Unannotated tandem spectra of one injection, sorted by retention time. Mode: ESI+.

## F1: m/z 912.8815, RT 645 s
strong (>30%): 494.566
medium (5-30%): 158.970 159.968 185.095 226.951 243.942 301.223 362.923 364.947 372.206 430.917 491.439 495.573 501.331 595.687 744.811 779.525 896.804

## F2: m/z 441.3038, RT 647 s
strong (>30%): 438.503 439.506 441.298
medium (5-30%): 226.951 439.142
weak (<5%): 228.267 303.895 407.079 429.090 438.425

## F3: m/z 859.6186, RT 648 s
strong (>30%): 441.296 442.299
medium (5-30%): 182.048 216.913 278.134 315.155 438.503 439.506 443.309 459.287 460.307 482.321 487.804 488.296 491.286 504.291 542.870 857.612

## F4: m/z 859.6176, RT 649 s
strong (>30%): 438.499 441.295 459.290
medium (5-30%): 161.093 226.955 320.866 329.235 439.503 441.361 442.299 444.268 482.320 488.292 491.282 492.294 504.295 506.309 857.620

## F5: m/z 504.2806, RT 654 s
strong (>30%): 136.121 175.953 184.888 226.952 232.901 270.324 292.162 301.980 321.866 369.002 375.372 388.862 390.852 424.149 437.183 441.292 456.811 501.335

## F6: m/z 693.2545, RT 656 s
strong (>30%): 693.247
medium (5-30%): 226.954 441.297 451.224 475.179 534.165 538.200 579.429 597.250 598.261 617.316 635.230 657.270 661.897 676.570 690.790 691.457 691.521

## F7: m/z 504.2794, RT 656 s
strong (>30%): 184.889 185.886 226.948 256.263 292.152 293.150 295.157 318.859 320.860 371.171 404.274 483.301 489.305 501.405 501.422 502.380 502.490 504.272

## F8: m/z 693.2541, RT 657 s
strong (>30%): 226.952 420.883 548.288 559.269 581.255 617.272 633.223 635.213 635.264 657.254 661.217 675.231 677.236 690.493 690.786 691.466
medium (5-30%): 467.268 507.185

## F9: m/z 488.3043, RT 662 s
strong (>30%): 93.069 172.114 216.923 218.912 226.951 278.143 309.144 328.200 391.243 392.253 421.240 443.789 469.367 470.294 472.291 485.344 486.376 486.497

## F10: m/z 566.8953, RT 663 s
strong (>30%): 158.961 226.952 362.926 430.915
medium (5-30%): 227.961 282.311 293.129 294.941 295.944 397.297 520.590 526.419 532.854 534.340 563.836 564.346 564.573 565.395

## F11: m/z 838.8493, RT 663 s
strong (>30%): 226.952 566.892 702.863
medium (5-30%): 158.963 160.071 228.952 242.927 362.932 363.936 364.947 378.905 422.368 430.913 452.531 498.902 634.873 770.855 838.844

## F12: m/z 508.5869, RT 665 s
strong (>30%): 508.579
medium (5-30%): 256.263 441.296
weak (<5%): 190.902 201.198 235.142 243.954 269.314 270.311 299.319 315.983 326.352 329.264 371.158 372.955 408.394 442.301 506.800

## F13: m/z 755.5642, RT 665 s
strong (>30%): 501.329 502.331
medium (5-30%): 226.950 404.277 483.313 501.836 503.335 711.380
weak (<5%): 499.325 545.381 546.372

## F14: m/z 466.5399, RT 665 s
strong (>30%): 466.534
medium (5-30%): 226.954 242.283 256.146 268.155 286.164 324.324 329.245 352.801 407.240 432.929 436.531 463.336 463.409 464.406 464.532
weak (<5%): 401.262

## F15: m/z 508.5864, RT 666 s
strong (>30%): 72.063 226.952 236.946 242.288 254.286 256.261 257.267 270.309 284.295 373.351 381.296 409.952 442.862 470.372 505.256 505.828 506.561 507.020

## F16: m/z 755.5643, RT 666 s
strong (>30%): 501.330 502.330
medium (5-30%): 226.954 404.279 503.325 544.378 546.376 547.377 711.383 712.374
weak (<5%): 226.192 333.957 337.111 492.895 498.888 501.251 547.146 634.896

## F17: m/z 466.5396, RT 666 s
strong (>30%): 466.536
medium (5-30%): 140.138 158.965 158.992 194.017 217.929 226.950 259.290 267.247 285.819 294.946 401.214 430.064 439.472 450.087 463.394 463.430 463.773

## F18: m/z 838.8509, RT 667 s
strong (>30%): 226.950 566.889 634.875 702.869
medium (5-30%): 158.964 227.959 294.936 321.155 362.921 366.902 383.182 430.913 431.931 434.881 449.411 583.445 743.816 798.300

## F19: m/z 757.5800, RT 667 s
strong (>30%): 501.332 546.376 547.376 757.570
medium (5-30%): 158.965 195.138 226.954 334.976 415.239 449.322 450.332 500.328 501.794 502.341 557.419 659.726 712.377 755.535

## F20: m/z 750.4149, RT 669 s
strong (>30%): 709.377 711.376
medium (5-30%): 200.862 325.004 362.923 388.350 410.120 501.327 606.400 693.341 710.381 711.674 712.380 746.526 746.837 747.844 748.841 750.415

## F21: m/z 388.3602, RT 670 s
strong (>30%): 124.987 146.123 182.892 184.894 185.881 219.053 233.110 238.908 249.916 317.223 319.218 320.867 337.140 344.225 345.225 365.783

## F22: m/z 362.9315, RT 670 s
strong (>30%): 158.964 226.953 331.336 349.347
medium (5-30%): 90.986 93.067 107.090 109.097 135.117 137.129 142.119 210.221 226.995 236.129 237.225 264.120 307.302 360.252

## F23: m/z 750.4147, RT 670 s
strong (>30%): 709.381 711.378
medium (5-30%): 128.957 226.949 294.938 388.356 399.168 495.565 501.345 597.704 693.350 696.356 710.379 712.386 713.383 746.851 747.847 748.863

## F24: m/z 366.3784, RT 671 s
strong (>30%): 111.116 349.345
medium (5-30%): 123.116 141.979 159.963 170.151 191.180 220.209 254.248 268.267 269.265 270.282 282.283 290.291 291.279 310.304 331.335 350.351

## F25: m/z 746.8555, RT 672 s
strong (>30%): 709.380 710.381 746.845
medium (5-30%): 158.965 215.141 226.948 270.321 272.170 294.955 369.175 430.923 693.334 694.334 709.462 711.375 743.465 743.535 744.829

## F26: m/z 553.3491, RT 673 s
strong (>30%): 497.278 498.281
medium (5-30%): 441.218 499.280 538.303 550.625 553.353
weak (<5%): 515.292

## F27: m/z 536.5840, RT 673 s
strong (>30%): 536.578
medium (5-30%): 133.098 201.876 226.949 230.924 254.281 260.085 279.231 284.290 353.796 393.300 471.325 471.783 490.882 520.588 533.330 533.594 534.589

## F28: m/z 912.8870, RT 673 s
strong (>30%): 494.563
medium (5-30%): 158.965 205.076 226.950 243.945 301.177 311.295 370.192 389.170 430.918 437.175 495.574 515.389 771.862 846.684 906.813 909.642 910.852

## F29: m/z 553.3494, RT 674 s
strong (>30%): 497.277 498.279
medium (5-30%): 441.217 442.222 499.282 538.309 550.626 551.428
weak (<5%): 223.071 322.880 508.549 515.290 553.346

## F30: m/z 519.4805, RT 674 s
strong (>30%): 158.964 270.316 282.306 293.292 313.293 320.859 330.847 457.323 461.354 477.324 491.856 496.165 516.347 516.439 517.355 517.415 517.832 517.900

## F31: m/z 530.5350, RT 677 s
strong (>30%): 226.953 227.953
medium (5-30%): 90.978 158.962 244.891 248.109 256.968 257.035 262.169 301.212 307.113 362.920 394.263 432.307 461.319 466.850 496.799 528.415

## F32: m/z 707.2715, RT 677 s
strong (>30%): 158.963 226.951 430.914 496.178 503.212 548.248 551.356 562.287 570.226 571.191 571.402 617.243 617.274 628.277 634.235 647.243 648.251 667.210

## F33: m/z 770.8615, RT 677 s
strong (>30%): 226.950 498.904
medium (5-30%): 158.963 263.124 265.200 267.028 362.929 363.925 374.381 430.912 486.341 488.303 501.323 502.337 559.442 566.889 702.864 707.258

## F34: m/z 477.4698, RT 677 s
strong (>30%): 135.002 173.021 226.952 228.935 256.301 270.991 280.930 337.380 390.844 439.270 440.297 441.292 456.382 458.323 474.435 475.274 475.320 475.415

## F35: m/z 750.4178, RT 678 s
strong (>30%): 709.381 710.386 711.382
medium (5-30%): 694.354 712.383

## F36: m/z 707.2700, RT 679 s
strong (>30%): 707.261
medium (5-30%): 158.964 191.938 200.947 294.938 345.165 362.935 363.920 420.823 513.225 554.184 571.188 607.275 615.179 617.336 647.255 692.248 705.464

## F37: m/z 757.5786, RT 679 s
strong (>30%): 546.376 547.377 712.390 713.383 757.570
medium (5-30%): 158.964 200.863 226.950 235.127 320.226 362.931 379.925 483.313 501.325 502.329 548.376 679.743 696.349

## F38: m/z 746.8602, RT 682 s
strong (>30%): 709.381 710.385
medium (5-30%): 711.383
weak (<5%): 746.851

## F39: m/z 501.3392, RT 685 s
strong (>30%): 226.952
medium (5-30%): 158.962 159.970 184.889 252.866 270.239 294.936 298.982 320.866 362.931 389.854 396.147 401.976 404.270 475.349 498.057 498.586 501.340

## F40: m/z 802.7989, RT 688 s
strong (>30%): 226.949 362.927 430.913 498.898
medium (5-30%): 47.945 158.961 265.259 294.945 306.182 363.923 412.357 495.563 566.884 636.877 755.538 756.748 799.584 800.580

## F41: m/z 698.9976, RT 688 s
strong (>30%): 226.950 430.912
medium (5-30%): 158.964 268.964 321.869 346.038 354.887 362.928 427.006 431.920 498.894 566.887 631.554 632.440 634.865 650.795 662.423 696.651

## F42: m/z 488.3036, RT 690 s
strong (>30%): 486.386 488.296
medium (5-30%): 155.104 195.082 216.926 226.949 278.134 324.363 352.887 353.800 357.144 391.244 486.496 486.754
weak (<5%): 144.930 294.928 338.980 431.418

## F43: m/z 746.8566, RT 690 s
strong (>30%): 709.379
medium (5-30%): 710.383 711.378
weak (<5%): 693.347

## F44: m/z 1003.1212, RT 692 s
strong (>30%): 494.565 495.567
medium (5-30%): 174.943 226.950 227.961 282.112 284.259 362.926 388.907 430.905 496.578 524.840 525.823 549.270 728.784 838.836 966.321 967.528

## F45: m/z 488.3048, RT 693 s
strong (>30%): 488.298
medium (5-30%): 188.102 194.130 218.925 226.952 252.885 284.985 336.822 391.245 392.251 430.920 452.802 471.344 485.294 485.355 485.382 486.299 486.392

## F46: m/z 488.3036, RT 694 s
strong (>30%): 488.301
medium (5-30%): 217.078 219.059 230.922 262.138 287.113 369.198 391.245 429.331 434.895 460.305 463.526 464.379 485.391 485.540 486.357 486.401 486.500

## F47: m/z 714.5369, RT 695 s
strong (>30%): 278.136 476.297 714.528
medium (5-30%): 226.949 279.138 296.143 309.980 361.218 366.956 378.913 394.304 405.271 458.294 488.909 490.874 516.356 666.436 671.992

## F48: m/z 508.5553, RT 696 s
strong (>30%): 284.290 441.292 506.551
medium (5-30%): 226.949 246.142 256.264 256.302 285.324 308.325 312.319 330.873 467.368 470.333 493.435 505.350 505.450 506.353 506.519

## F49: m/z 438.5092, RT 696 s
strong (>30%): 172.174 183.062 184.895 187.230 214.249 242.295 243.948 282.193 301.182 302.949 344.352 352.271 354.265 371.150

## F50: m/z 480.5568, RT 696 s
strong (>30%): 480.552
medium (5-30%): 107.963 124.119 148.916 214.246 226.949 243.936 257.301 343.134 347.013 364.896 366.366 368.109 440.152 441.300 442.294 464.515 477.501

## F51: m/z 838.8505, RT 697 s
strong (>30%): 226.951 566.889
medium (5-30%): 156.983 158.963 228.953 294.945 362.927 430.915 442.234 476.295 488.323 498.899 567.897 634.888 702.858 703.868 770.848 819.653

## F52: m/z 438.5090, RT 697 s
strong (>30%): 111.114 127.146 135.050 185.886 186.218 214.251 236.134 242.290 281.180 283.186 329.191 337.333 371.165 372.190 399.207 400.345 436.115 436.206

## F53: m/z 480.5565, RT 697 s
strong (>30%): 242.926 413.263 441.297 442.303 443.343 444.925 462.501 468.892 477.422
medium (5-30%): 226.948 228.268 235.001 253.122 344.906 439.304 449.327 477.364 478.420

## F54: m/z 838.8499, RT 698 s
strong (>30%): 226.951 362.926 566.888 702.862
medium (5-30%): 158.963 227.961 268.152 294.937 430.910 431.917 498.905 634.871 635.874 703.869 704.865 770.848 794.795 838.842

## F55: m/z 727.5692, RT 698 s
strong (>30%): 226.950 320.865 432.338 529.398 530.409
medium (5-30%): 236.128 252.874 290.144 296.046 324.194 414.323 511.371 685.427 686.438 687.425 687.495 702.121 725.627

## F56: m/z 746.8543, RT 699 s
strong (>30%): 709.376 710.382
medium (5-30%): 226.950 711.378 744.821
weak (<5%): 176.108 447.897 608.866 693.337

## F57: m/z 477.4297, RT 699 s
strong (>30%): 132.092 175.950 204.950 210.212 242.287 331.209 362.936 364.284 369.002 371.173 382.395 418.388 419.280 441.304 474.292 474.397 475.438 475.514

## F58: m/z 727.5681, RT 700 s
strong (>30%): 529.394
medium (5-30%): 184.889 192.075 264.120 375.345 398.356 432.343 433.351 511.387 512.385 530.399 531.402 592.828 638.762 653.611 685.432 686.430 687.440

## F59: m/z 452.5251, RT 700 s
strong (>30%): 104.993 187.038 240.266 254.063 254.133 256.257 296.323 303.298 307.308 368.344 376.344 377.213 385.238 386.196 409.013 413.263 450.234

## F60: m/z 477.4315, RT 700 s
strong (>30%): 174.956 218.917 256.267 265.155 276.921 361.845 376.359 405.118 413.266 433.972 474.320 474.493 474.797 475.083 475.122 475.326 475.386 475.478

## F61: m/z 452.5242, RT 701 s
strong (>30%): 452.518
medium (5-30%): 140.140 158.962 187.028 191.981 200.851 200.955 211.238 226.257 242.287 249.928 254.279 259.020 385.175 402.414 449.347 450.741 450.859

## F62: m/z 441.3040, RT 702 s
strong (>30%): 438.500 439.505 441.298
medium (5-30%): 187.221 214.257 284.292 329.328 352.259 371.167 372.179 375.896 394.346 406.219 412.191 438.451 439.237 439.296 439.784

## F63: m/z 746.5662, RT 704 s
strong (>30%): 709.377 710.383 744.833
medium (5-30%): 158.957 226.952 294.944 320.859 389.107 400.277 429.267 491.274 501.317 693.338 709.508 711.370 716.976 743.843 744.547

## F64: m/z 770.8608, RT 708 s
strong (>30%): 226.951 498.899 566.888
medium (5-30%): 158.964 226.987 227.950 235.130 294.937 350.220 362.925 430.913 488.298 500.910 501.331 568.896 634.876 702.855 770.860

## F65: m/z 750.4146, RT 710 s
strong (>30%): 709.380 710.379 711.384 712.385
medium (5-30%): 158.964 227.956 252.873 284.971 367.273 423.780 459.291 471.266 713.394 746.599 746.845 747.845 748.868 750.413

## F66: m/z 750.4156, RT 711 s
strong (>30%): 226.947 709.381 710.381 711.377 712.381
medium (5-30%): 362.923 362.960 430.902 447.911 474.308 494.566 495.566 661.395 693.355 746.559 746.852 747.839 748.871

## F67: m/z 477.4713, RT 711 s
strong (>30%): 116.100 135.004 136.119 158.965 226.953 228.199 228.229 233.150 238.951 242.291 256.267 256.296 270.314 284.293 285.304 334.346 474.351 474.386

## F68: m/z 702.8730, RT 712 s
strong (>30%): 158.963 226.950 362.928 430.916
medium (5-30%): 158.854 222.178 262.179 294.941 295.239 362.293 431.918 494.576 566.889 567.912 569.385 634.880 700.984 702.868

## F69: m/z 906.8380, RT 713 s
strong (>30%): 226.952
medium (5-30%): 158.962 294.940 301.206 362.923 364.950 430.910 441.288 495.271 499.911 566.889 585.226 634.875 702.860 703.157 703.877 770.847 838.838

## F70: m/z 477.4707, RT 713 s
strong (>30%): 228.243 256.265 475.323 475.379 477.468
medium (5-30%): 214.214 226.956 229.233 240.260 242.276 257.265 284.287 311.239 312.325 433.339 456.830 474.338 474.794

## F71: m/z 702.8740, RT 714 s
strong (>30%): 158.964 226.952 262.177 362.926 430.918 431.919
medium (5-30%): 116.991 147.117 164.105 168.093 229.183 294.904 498.907 566.890 634.881 657.557 699.513 700.612

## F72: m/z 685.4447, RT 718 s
strong (>30%): 685.435
weak (<5%): 122.096 156.983 158.966 210.169 226.951 311.932 362.927 414.964 430.914 490.292 498.899 650.393 682.406 683.416 683.580 683.640 683.827

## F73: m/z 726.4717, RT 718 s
strong (>30%): 685.435 686.440
medium (5-30%): 687.446

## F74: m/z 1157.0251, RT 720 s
strong (>30%): 494.564
medium (5-30%): 226.953 495.569 498.900
weak (<5%): 362.925 430.914 496.572

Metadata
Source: Cyanobacteria
Instrument: maXis
Preparation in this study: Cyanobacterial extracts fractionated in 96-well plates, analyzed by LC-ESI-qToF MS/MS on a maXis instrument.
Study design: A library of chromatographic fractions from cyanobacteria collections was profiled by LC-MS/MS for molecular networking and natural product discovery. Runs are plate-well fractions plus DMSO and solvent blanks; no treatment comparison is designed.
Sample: method: LC-ESI-qToF MS/MS, maXis
Title: Cyanobacteria
